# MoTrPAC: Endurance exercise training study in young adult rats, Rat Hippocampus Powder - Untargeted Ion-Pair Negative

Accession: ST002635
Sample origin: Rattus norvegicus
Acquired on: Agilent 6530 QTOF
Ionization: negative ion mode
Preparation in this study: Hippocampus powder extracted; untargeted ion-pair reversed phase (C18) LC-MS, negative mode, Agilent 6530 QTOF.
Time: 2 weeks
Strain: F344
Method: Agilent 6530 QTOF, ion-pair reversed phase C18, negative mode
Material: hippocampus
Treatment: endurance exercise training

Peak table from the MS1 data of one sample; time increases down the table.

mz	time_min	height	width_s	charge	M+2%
695.038	13.73	1.5e3	11	-	-
703.037	13.73	1.5e3	18	-	-
724.032	13.73	1.4e3	8	-	-
617.030	13.73	1.4e3	9	-	-
738.048	13.73	1.3e3	5	-	-
706.054	13.73	1.2e3	12	-	-
884.058	13.73	1.1e3	25	-	-
655.036	13.73	1.1e3	6	-	-
898.086	13.73	1.1e3	7	-	-
698.030	13.73	9.2e2	10	-	-
984.993	13.73	8.8e2	13	-	-
757.526	13.75	3.1e3	5	1	-
803.048	13.75	2.4e3	44	-	-
775.047	13.75	2.0e3	22	1	-
811.050	13.75	2.0e3	11	1	106
745.034	13.75	1.8e3	15	-	-
795.046	13.75	1.8e3	15	-	-
839.053	13.75	1.7e3	15	2	-
778.045	13.75	1.6e3	38	-	-
721.033	13.75	1.6e3	16	-	-
830.061	13.75	1.5e3	12	-	-
649.030	13.75	1.5e3	16	-	-
112.986	13.75	1.4e3	29	-	-
679.027	13.75	1.4e3	13	-	-
844.059	13.75	1.2e3	40	-	-
872.065	13.75	1.2e3	24	-	-
878.074	13.75	1.2e3	17	-	-
645.019	13.75	1.1e3	5	-	-
947.070	13.75	1.1e3	24	-	-
686.034	13.75	1.1e3	13	-	-
674.030	13.75	9.3e2	8	-	-
694.034	13.75	9.0e2	7	-	-
894.057	13.75	8.9e2	19	-	-
676.047	13.75	8.6e2	8	-	-
141.017	13.77	3.8e3	7	-	-
525.343	13.77	3.1e3	6	-	-
796.498	13.77	1.6e3	7	1	-
794.049	13.77	1.6e3	13	-	-
788.048	13.77	1.5e3	20	-	-
749.045	13.77	1.5e3	11	-	-
911.046	13.77	1.4e3	16	-	-
472.004	13.77	1.1e3	14	-	-
904.063	13.77	1.1e3	30	-	-
402.296	13.77	9.7e2	9	-	-
690.055	13.77	9.3e2	11	-	-
662.027	13.77	8.6e2	7	-	-
401.899	13.78	2.5e3	70	-	-
782.479	13.78	1.9e3	7	-	-
995.659	13.78	1.9e3	4	1	-
835.568	13.78	1.7e3	6	-	-
804.528	13.78	1.6e3	6	-	-
863.068	13.78	1.4e3	5	-	-
802.056	13.78	1.4e3	17	-	-
793.522	13.78	1.3e3	5	-	-
903.046	13.78	1.2e3	14	-	-
703.365	13.78	1.2e3	5	-	-
732.035	13.78	1.1e3	5	-	-
832.594	13.78	1.1e3	5	-	-
933.047	13.78	1.1e3	11	-	-
387.025	13.78	9.8e2	5	-	-
615.017	13.78	9.4e2	12	-	-
868.063	13.80	2.6e3	54	-	-
773.037	13.80	1.6e3	11	-	-
810.048	13.80	1.5e3	16	-	-
746.039	13.80	1.5e3	33	-	-
786.053	13.80	1.4e3	13	-	-
790.039	13.80	1.4e3	14	-	-
848.055	13.80	1.4e3	37	-	-
913.052	13.80	1.2e3	11	-	-
856.070	13.80	1.1e3	9	-	-
846.049	13.80	1.1e3	10	-	-
752.038	13.80	1.1e3	19	-	-
875.073	13.80	1.0e3	7	-	-
790.092	13.80	1.0e3	6	-	-
917.058	13.80	1.0e3	9	-	-
1041.051	13.80	9.2e2	10	-	-
681.022	13.82	1.6e3	11	-	-
709.028	13.82	1.6e3	6	-	-
754.047	13.82	1.5e3	26	-	-
864.063	13.82	1.5e3	30	-	-
804.057	13.82	1.4e3	25	-	-
852.051	13.82	1.3e3	8	-	-
655.024	13.82	1.1e3	11	-	-
932.067	13.82	9.1e2	18	-	-
852.095	13.82	8.9e2	13	-	-
827.043	13.83	1.7e3	12	1	-
806.059	13.83	1.6e3	17	-	-
808.059	13.83	1.5e3	20	-	-
723.024	13.83	1.4e3	13	-	-
854.064	13.83	1.3e3	13	-	-
880.066	13.83	1.2e3	22	-	-
727.028	13.85	1.6e3	12	-	-
693.024	13.85	1.6e3	12	-	-
717.028	13.85	1.5e3	7	-	-
801.042	13.85	1.3e3	13	-	-
287.121	13.85	1.3e3	4	-	-
890.073	13.85	1.2e3	8	-	-
919.054	13.85	1.1e3	9	-	-
1167.058	13.85	1.1e3	6	-	-
748.056	13.85	1.1e3	10	-	-
